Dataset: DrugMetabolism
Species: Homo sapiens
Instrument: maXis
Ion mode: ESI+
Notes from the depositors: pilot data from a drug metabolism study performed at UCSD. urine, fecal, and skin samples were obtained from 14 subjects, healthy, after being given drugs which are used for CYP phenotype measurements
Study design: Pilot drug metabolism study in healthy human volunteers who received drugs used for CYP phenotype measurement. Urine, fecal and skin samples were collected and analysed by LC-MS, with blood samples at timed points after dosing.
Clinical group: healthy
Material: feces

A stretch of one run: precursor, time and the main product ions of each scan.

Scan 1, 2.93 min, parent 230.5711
strong (>30%): 105.0295 197.0093 215.0210
medium (5-30%): 106.0315 145.0164 149.0577 150.0623 160.9887 163.0250 178.9956 181.0371 198.0109 207.0518 225.0632

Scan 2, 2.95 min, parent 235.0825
strong (>30%): 233.0781 235.0832
medium (5-30%): 105.0307 121.1022 127.0723 219.0759

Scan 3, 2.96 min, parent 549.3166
strong (>30%): 337.1052
medium (5-30%): 89.0540 166.0888 233.0763 338.1048
weak (<5%): 133.0819 144.0712 188.1023 210.1160 337.2371 339.1226 365.1350 542.7949 549.3159

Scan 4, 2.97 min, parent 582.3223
strong (>30%): 582.3222
medium (5-30%): 144.0724 188.0983 579.3171
weak (<5%): 89.0496 210.1200 219.1207 267.1624 297.0485 298.1272 393.0837 480.2964 528.2672 571.3035

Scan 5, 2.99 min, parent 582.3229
strong (>30%): 133.0832 177.1115 582.3184
medium (5-30%): 89.0546 124.0772 144.0757 146.0898 155.0958 219.0602 337.1020 529.3166 558.0183 571.8334 579.3293

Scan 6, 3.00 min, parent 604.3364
strong (>30%): 604.3358
medium (5-30%): 89.0530 593.3429 601.3075 601.8516
weak (<5%): 175.0832 370.1527 460.2227 466.1299 555.1874 563.1193 568.0898 574.1655 602.3574

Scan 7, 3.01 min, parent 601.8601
strong (>30%): 89.0545 129.0822 133.0810 155.1001 177.1127 201.0542 221.1431 255.1388 276.1513 438.9868 447.0392 448.2763 483.3790 583.6463

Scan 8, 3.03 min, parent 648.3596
strong (>30%): 337.1034 648.3640
medium (5-30%): 133.0862 166.0863 177.1201 278.0952 338.1108 360.2185 383.7145 451.1677 453.0827 560.8546 637.9097 645.2488

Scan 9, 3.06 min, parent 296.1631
strong (>30%): 124.0735 125.0802 296.1601
medium (5-30%): 110.0544 164.0797 182.0871 210.1118 213.0841 223.1207 256.0970 267.0464 267.1162 282.1334 285.1487

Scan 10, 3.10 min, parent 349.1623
strong (>30%): 349.1613
medium (5-30%): 153.0933 198.9658 213.1215 251.1072 267.1485 277.0303 312.1304 313.9283 320.9902 325.1113 327.2307 329.1439 334.1554

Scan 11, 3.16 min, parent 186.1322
strong (>30%): 145.1023 163.1136 181.1247
medium (5-30%): 85.0198 94.0318 127.0901 134.9644 143.1052 143.9532 163.0608 164.1164 181.0131
weak (<5%): 127.0797 181.9457

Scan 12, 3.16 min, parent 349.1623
strong (>30%): 349.1613
medium (5-30%): 118.9788 174.0884 267.0841 323.0516 345.0439
weak (<5%): 109.0984 184.0592 207.0985 261.1032 266.9559 291.1843 321.1870 331.2141

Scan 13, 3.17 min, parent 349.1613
strong (>30%): 349.1638
weak (<5%): 207.0756 220.1135 223.0345 229.0594 234.9562 239.0780 262.1344 303.3190 314.1042 317.9438 319.0426 320.8728 321.0529

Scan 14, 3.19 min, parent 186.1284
strong (>30%): 163.1133 181.1260
medium (5-30%): 84.9537 93.0328 102.9617 117.9227 127.0881 145.0983 145.9519 161.1089 163.9317 164.1136 165.1107 181.9425

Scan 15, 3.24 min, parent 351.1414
strong (>30%): 291.1234 312.0362 316.1508 334.2046 349.1971 349.2457 351.1385
medium (5-30%): 110.1004 153.0520 171.0857 180.0960 202.9703 250.9386 341.1083

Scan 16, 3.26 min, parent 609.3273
strong (>30%): 180.1030 303.1714 609.3335
medium (5-30%): 181.1021 205.7881 304.1727 309.1094 337.1039 449.2646 484.2421 485.2473 527.3895 559.1187 559.5709

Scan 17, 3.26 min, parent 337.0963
strong (>30%): 335.1841
medium (5-30%): 193.0795 207.0118 244.0559 253.0162 268.0581 269.0840 287.0579 291.1144 294.9111 297.0198 312.1418 316.8553 335.1496

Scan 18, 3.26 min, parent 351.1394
strong (>30%): 349.1967 351.1413
medium (5-30%): 85.0236 133.0936 143.1055 164.9915 217.9428 266.9802 277.0822 288.1396 291.1196 303.9707 309.1439 335.2060

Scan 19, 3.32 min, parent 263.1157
strong (>30%): 261.1102 263.1171
medium (5-30%): 84.9510 172.9895 175.1044 196.9756 200.0568 200.1006 217.0487 238.9759 242.0959 261.2277
weak (<5%): 247.0526 248.0811

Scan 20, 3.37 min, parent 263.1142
strong (>30%): 261.1095 263.1121
weak (<5%): 105.0282 120.0766 155.1011 180.0039 191.1073 206.0896 215.2234 223.0374 226.1175 227.1239 237.0392 260.1176

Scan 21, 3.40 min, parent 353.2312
strong (>30%): 353.2287
medium (5-30%): 160.9902 295.0885 329.0630 333.0610 351.2136
weak (<5%): 81.0609 195.0998 281.0844 295.1890 313.0179 313.0990 326.1350 335.2312

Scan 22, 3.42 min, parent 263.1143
strong (>30%): 261.1102
medium (5-30%): 263.1146

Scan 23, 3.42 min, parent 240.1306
strong (>30%): 163.0728
medium (5-30%): 105.0295 117.0867 164.0758
weak (<5%): 106.0335 123.0399

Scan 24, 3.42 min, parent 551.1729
strong (>30%): 295.0837 313.0934 331.0607 333.0570 515.1920
medium (5-30%): 179.0003 197.0085 303.0406 314.0579 332.0659 399.1144 491.5374 516.1949 517.2065

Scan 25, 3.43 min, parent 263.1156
strong (>30%): 261.1090
medium (5-30%): 263.1145
weak (<5%): 83.0175 241.1106

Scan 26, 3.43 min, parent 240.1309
strong (>30%): 163.0736
medium (5-30%): 105.0290 117.0869 164.0758
weak (<5%): 99.0756 106.0328 118.0932 123.0345 162.0960 165.0802

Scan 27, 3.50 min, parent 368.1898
strong (>30%): 368.1895
medium (5-30%): 79.0498 117.0708 145.0966 171.0499 179.0034 263.0744 301.1122 308.1472 318.8868 322.1860 322.9619 327.9791 366.1178

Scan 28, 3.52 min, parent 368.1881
strong (>30%): 368.1844
medium (5-30%): 132.0108 159.1116 181.0444 225.1079 267.0912 295.1811 308.1686 312.0312 322.1854 324.1848 360.2628 366.1372
weak (<5%): 164.1031

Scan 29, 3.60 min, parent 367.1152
strong (>30%): 365.1324 367.1109
medium (5-30%): 139.0718 153.0892 154.8841 169.1131 174.9530 229.0784 244.1139 247.1428 258.1565 274.9174 321.1294 365.1983

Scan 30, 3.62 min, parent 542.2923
strong (>30%): 162.1107
medium (5-30%): 163.1162 337.1111 339.1721 381.1758 483.2180 539.1801 542.2891
weak (<5%): 367.0821 379.0232 469.2123 492.1346 539.7941 540.2875

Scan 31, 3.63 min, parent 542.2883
strong (>30%): 162.1098 542.2902
medium (5-30%): 163.1112 337.1071 381.1890 412.8903 483.2152 484.2184 539.3235 540.2471
weak (<5%): 276.1568 383.1970 433.4560 446.4961

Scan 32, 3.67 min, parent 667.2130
strong (>30%): 337.1042 353.0991
medium (5-30%): 337.0517 338.1139 353.0534 354.1067 355.1042 511.3015
weak (<5%): 298.1825 349.0244 461.0391 606.0327 628.7438 651.3400

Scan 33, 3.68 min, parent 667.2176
strong (>30%): 353.1000
medium (5-30%): 337.1046 338.1044 354.1043
weak (<5%): 79.0518 151.1151 221.1661 256.8628 265.1807 354.1658 484.6622 544.0575 579.5445 665.4367

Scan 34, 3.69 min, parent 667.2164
strong (>30%): 337.1032 353.1019
medium (5-30%): 210.1181 231.1041 353.1420 354.0945 355.1042 356.1060 401.0086 543.0043 544.1247 622.3730 664.4043 665.4551

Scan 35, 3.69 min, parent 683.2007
strong (>30%): 353.1006
medium (5-30%): 295.0827 337.0755 337.1001 354.1089 369.1370 389.2439 456.9256 460.2465 479.1796 521.6841 531.3065 564.3234 621.0830

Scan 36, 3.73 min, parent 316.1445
strong (>30%): 149.0575
medium (5-30%): 121.0900 150.0605 171.0286 177.0867 180.0983 197.0363 204.0630 243.0580 249.8637 258.1152 297.2086 305.1882 314.2496

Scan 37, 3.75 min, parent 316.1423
strong (>30%): 149.0571 180.1021
medium (5-30%): 240.0581 258.0589 298.1613 303.1710
weak (<5%): 151.1414 152.1041 203.0129 245.0909 259.1730 272.0858 279.1895 302.0300

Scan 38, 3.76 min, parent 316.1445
strong (>30%): 149.0561 180.1026
medium (5-30%): 105.0269 124.0717 150.0515 151.0686 173.0494 181.1030 222.0407 222.0626 240.0616 258.0636 303.1698 312.0798

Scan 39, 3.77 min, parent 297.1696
strong (>30%): 126.0898 154.0711 166.0829 180.0994 235.1313
medium (5-30%): 95.0843 127.0942 131.0724 145.0594 214.0347 226.1246 271.1438 273.1582 279.2291

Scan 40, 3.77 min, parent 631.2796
strong (>30%): 631.2782
medium (5-30%): 275.2741 344.1327 347.1234 365.1387 377.1385 401.1323 452.2150 475.3059 477.1231 487.6573 508.2131 509.2146 586.0953

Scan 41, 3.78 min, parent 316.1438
strong (>30%): 149.0581
medium (5-30%): 150.0595 180.1000 204.0311 222.0430 256.2556 303.1725
weak (<5%): 99.0767 107.0847 209.1149 219.2074 271.0212 272.8521 299.1633

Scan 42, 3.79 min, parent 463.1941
strong (>30%): 463.1932
medium (5-30%): 347.1083
weak (<5%): 155.0240 280.2546 299.6810 335.0126 342.8601 345.2200 348.1254 426.0698 439.0648 442.5114 450.1178 461.2537

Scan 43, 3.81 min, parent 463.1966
strong (>30%): 463.1971
medium (5-30%): 334.2013 347.1141 461.2539 461.3632
weak (<5%): 123.1165 229.9619 235.0237 243.0758 310.9604 329.1925 442.1911 445.1658 455.7395

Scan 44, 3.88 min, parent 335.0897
strong (>30%): 333.1645 335.0925
medium (5-30%): 87.0948 130.0479 131.0472 209.0647 232.9336 248.2165 282.1452 310.0499 312.2193 314.1310 325.0277 333.1998

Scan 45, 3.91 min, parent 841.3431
strong (>30%): 841.3450
medium (5-30%): 168.0886 297.0533 382.2026 387.2029 414.0337 483.5372 501.4816 541.2325 631.6949 721.3068 781.3290 782.3333 783.3331

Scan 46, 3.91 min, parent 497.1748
strong (>30%): 177.0581 177.1284 223.0336 225.0247 258.1341 285.1429 363.8942 366.2612 381.2864 382.1139 419.6705 437.2619 447.0280 457.2157

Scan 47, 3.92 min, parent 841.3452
strong (>30%): 841.3478
medium (5-30%): 279.1671 661.2827 664.1715 722.3038 781.3276
weak (<5%): 205.0638 325.0237 335.7118 353.1173 721.3079 760.9868 774.3386 781.2822

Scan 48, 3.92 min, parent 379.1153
strong (>30%): 379.1170
medium (5-30%): 95.0804 210.1750 338.1321 376.2762 377.2167
weak (<5%): 149.0593 239.9806 247.1708 277.2156 317.2347 339.1388 353.0780 377.1453

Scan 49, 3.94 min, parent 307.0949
strong (>30%): 307.0946
medium (5-30%): 127.1106 133.0872 214.9236 217.0759 235.0055 277.1148 286.0359 289.1832 305.1768

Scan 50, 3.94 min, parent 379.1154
strong (>30%): 379.1114
medium (5-30%): 141.0849 163.0694 183.1168 221.9220 236.0809 300.0658 310.8938 331.2220 336.3305 356.9895 359.1835 377.1838
weak (<5%): 361.2304

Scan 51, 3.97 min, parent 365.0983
strong (>30%): 365.0987
medium (5-30%): 151.1070 163.1428 172.9880 195.0424 206.1564 207.1096 268.2339 269.1971 278.0330 307.0905 339.9626 363.1480 363.2444

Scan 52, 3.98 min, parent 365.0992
strong (>30%): 365.0978
medium (5-30%): 211.0915 214.9872 221.1359 233.1136 243.0926 255.0521 289.1919 291.1250 311.1313 320.1629 339.1227 341.2104 348.1590

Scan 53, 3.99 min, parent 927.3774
strong (>30%): 927.3866
medium (5-30%): 281.1071 306.2050 327.1495 411.2541 438.1987 537.3077 554.7150 674.6237 849.0490 867.3873 868.3670 917.5421 925.1550

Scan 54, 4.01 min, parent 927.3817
strong (>30%): 927.3832
medium (5-30%): 807.3470 867.3603 868.3661
weak (<5%): 214.1353 217.1164 307.1726 337.1042 414.1291 614.2087 635.2751 858.3712 866.2340 869.3870

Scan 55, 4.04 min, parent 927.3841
strong (>30%): 867.3696 927.3826
medium (5-30%): 179.0865 187.1120 262.1210 340.2866 425.2372 433.0313 627.2750 688.2940 809.3469 868.3459 868.4383 885.1063

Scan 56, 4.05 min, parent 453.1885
strong (>30%): 453.1906
medium (5-30%): 99.0040 99.0825 132.9576 167.1015 215.0581 301.1593 303.1501 303.1823 365.1617 389.2866 390.9600 411.1418 420.7560

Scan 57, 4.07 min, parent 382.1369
strong (>30%): 382.1367
medium (5-30%): 145.0287 194.1976 197.0427 213.0324 219.0305 221.9656 260.0928 285.9582 310.0089 335.1541 347.1758 358.2789 374.1363

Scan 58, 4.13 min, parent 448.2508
strong (>30%): 448.2528
medium (5-30%): 85.0979 109.0559 119.0798 132.0023 132.0216 178.1195 220.0776 311.2618 341.1303 365.1452 382.1315 388.2319 420.1520

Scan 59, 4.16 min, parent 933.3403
strong (>30%): 619.2252 620.2284
medium (5-30%): 469.0478 621.2265 637.2330
weak (<5%): 371.0821 373.2252 451.0360 622.2269 623.2193 638.2389 669.3297 670.3365 933.3429

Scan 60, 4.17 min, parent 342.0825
strong (>30%): 105.0294 149.0568 283.0264
medium (5-30%): 150.0601 163.0733 239.0027 265.0162 281.0284 284.0273 285.0307 340.1164 342.0841
weak (<5%): 106.0294 212.9852

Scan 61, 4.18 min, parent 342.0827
strong (>30%): 105.0289 149.0563 283.0260
medium (5-30%): 106.0317 150.0625 182.9720 200.9831 238.9995 265.0168 281.0294 284.0284 285.0278 340.1136 342.0841

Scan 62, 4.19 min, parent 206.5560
strong (>30%): 105.0298 195.0458
medium (5-30%): 102.9500 114.9452 144.0609 178.1151 179.0009 186.0465 196.9832 197.0121 204.0530
weak (<5%): 106.0345 200.9828 205.0181

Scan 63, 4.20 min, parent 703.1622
strong (>30%): 407.0564 409.0551
medium (5-30%): 149.0563 285.0617 389.0515 390.0553 408.0616 410.0608 703.1689
weak (<5%): 215.0207 389.1912 425.0722 430.0812 668.3008

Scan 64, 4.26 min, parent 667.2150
strong (>30%): 337.1052
medium (5-30%): 338.1096 353.0964
weak (<5%): 177.1120 233.0799 263.1571 337.2379 339.1112 339.2513 351.2019 371.2091 373.2215 575.3253 665.4569

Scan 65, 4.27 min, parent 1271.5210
strong (>30%): 201.1205 217.1239 337.1543 338.1110 353.1182 522.1385 537.0444 581.1807 628.6568 883.4155 1066.9902 1151.5048 1211.5194 1242.9858

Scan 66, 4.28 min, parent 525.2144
strong (>30%): 525.2103
medium (5-30%): 167.1852 197.1342 209.1544 261.1090 305.1047 381.7127 403.1747 404.2798 409.1165 472.3513 523.1321 523.2723 523.3517

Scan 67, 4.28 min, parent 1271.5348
strong (>30%): 1271.5276
medium (5-30%): 233.0828 391.0936 495.3046 608.0261 671.1148 743.3851 779.4617 784.9180 851.6335 913.4053 1151.4855 1213.4974 1230.4788

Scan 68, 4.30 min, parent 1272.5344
strong (>30%): 1272.5356
medium (5-30%): 305.1830 317.2399 383.1844 495.2845 548.7788 564.2556 818.9066 855.4333 867.7589 971.4249 1211.5203 1215.5343 1233.1674

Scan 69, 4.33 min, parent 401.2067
strong (>30%): 401.2053
medium (5-30%): 125.0542 137.0539 149.0483 202.0289 214.7969 257.0954 309.1563 325.3527 366.9918 387.0114 391.1444 399.0444 399.3066

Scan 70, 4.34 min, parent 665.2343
strong (>30%): 337.1043 351.1201
medium (5-30%): 338.1083 352.1261
weak (<5%): 236.9170 338.1419 338.1683 353.1633 353.3030 516.1981 522.9469 613.4229 661.3830 663.4243

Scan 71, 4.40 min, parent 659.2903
strong (>30%): 345.1791
medium (5-30%): 195.0764 250.8043 313.6675 317.2065 337.1009 339.2743 344.9904 346.1865 380.0027 409.2004 428.2475 437.3090 522.2797

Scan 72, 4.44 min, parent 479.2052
strong (>30%): 479.2030
medium (5-30%): 139.1043 149.0591 166.1552 306.0890 337.1009 339.2931 382.2326 405.1599 444.3210 447.0557 458.7000 477.2794 477.3315

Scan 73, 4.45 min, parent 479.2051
strong (>30%): 479.2048
medium (5-30%): 98.0965 102.0551 133.0870 259.2412 339.0441 339.2897 340.0969 340.2888 354.2013 371.2077 401.1730 423.1788 457.0444

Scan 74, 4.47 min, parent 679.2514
strong (>30%): 337.1054 365.1349
medium (5-30%): 338.1096 366.1422
weak (<5%): 335.2136 337.1875 339.1106 339.2430 365.0750 367.1396 504.2510 511.1958 676.4082 676.9050

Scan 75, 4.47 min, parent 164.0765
strong (>30%): 105.0298 164.0753
medium (5-30%): 105.0593 106.0334

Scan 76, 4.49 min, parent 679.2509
strong (>30%): 337.1047 365.1351
medium (5-30%): 338.1079 366.1381
weak (<5%): 155.0979 188.0989 210.1133 338.0563 339.1109 367.1346 383.1404 658.4786 676.4041 676.8951

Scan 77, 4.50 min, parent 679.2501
strong (>30%): 337.1054 365.1346
medium (5-30%): 89.0546 338.1072 366.1383
weak (<5%): 131.0715 236.1534 335.1925 335.2206 339.1119 367.1425 676.3910 676.8967 677.7109

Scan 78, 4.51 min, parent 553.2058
strong (>30%): 553.2055
medium (5-30%): 149.0584 333.0963 551.3213 551.5667
weak (<5%): 133.0835 166.0908 223.1725 334.0987 442.7603 451.2415 532.7927 550.3666 551.6542

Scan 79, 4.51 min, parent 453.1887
strong (>30%): 453.1871
medium (5-30%): 284.2592 372.0509 387.2596 393.2281 451.1699 451.3020
weak (<5%): 274.1806 277.0935 316.1461 353.1834 371.1609 388.8459 396.1457

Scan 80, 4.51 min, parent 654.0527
strong (>30%): 337.1034 654.0496
medium (5-30%): 89.0557 133.0811 144.0726 177.1104 197.0979 247.2066 308.0828 338.1097 347.6516 353.1797 652.0480 652.3964

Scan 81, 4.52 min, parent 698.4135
strong (>30%): 698.4081
medium (5-30%): 166.0850 177.1134 188.1049 265.1541 267.1772 337.2089 427.7235 431.3788 680.1334 691.3383 696.0745 696.4254 696.7502

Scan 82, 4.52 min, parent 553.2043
strong (>30%): 553.2042
medium (5-30%): 333.0925 431.1680 551.3239 551.6536
weak (<5%): 85.0976 89.0565 133.0824 149.0585 388.3003 550.3553 550.5678 550.6413 551.5677

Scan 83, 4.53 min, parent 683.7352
strong (>30%): 366.1394 683.7331
medium (5-30%): 144.0742 337.1011 338.1089 365.1316 367.1393 676.7403 680.4662 681.3821 681.7444 682.0729
weak (<5%): 85.0982 680.3655

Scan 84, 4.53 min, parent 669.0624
strong (>30%): 669.0594
medium (5-30%): 133.0834 188.0994 451.2242 667.0659
weak (<5%): 85.0962 102.0633 210.1179 221.1439 254.1358 365.1312 666.4000 666.7116 667.4148

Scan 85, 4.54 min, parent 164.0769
strong (>30%): 105.0297 164.0774
medium (5-30%): 106.0324
weak (<5%): 77.0332 123.0396

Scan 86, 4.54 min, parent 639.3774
strong (>30%): 639.3737
medium (5-30%): 89.0557 133.0820 144.0727 177.1122 188.0990 366.1451 637.3661 637.7127
weak (<5%): 85.0983 87.0411 221.1382 232.1293 298.1662

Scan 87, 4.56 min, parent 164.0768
strong (>30%): 105.0295 164.0760
medium (5-30%): 106.0327
weak (<5%): 91.0465 92.0534 95.0466

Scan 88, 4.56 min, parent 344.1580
strong (>30%): 163.0731
medium (5-30%): 105.0295 164.0765

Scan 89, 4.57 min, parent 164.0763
strong (>30%): 105.0295 164.0755
medium (5-30%): 106.0323
weak (<5%): 91.0539

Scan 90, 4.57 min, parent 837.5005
strong (>30%): 837.4993
medium (5-30%): 834.4834 835.0135 835.5170
weak (<5%): 89.0556 133.0821 177.1088 190.1206 221.1345 243.1522 291.2322 292.2375 805.4970 835.9750

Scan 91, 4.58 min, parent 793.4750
strong (>30%): 793.4754
medium (5-30%): 790.4633 790.9948 791.4957
weak (<5%): 89.0554 121.0628 131.0660 133.0814 177.1124 221.1370 247.2054 291.2260 455.2297 760.4720
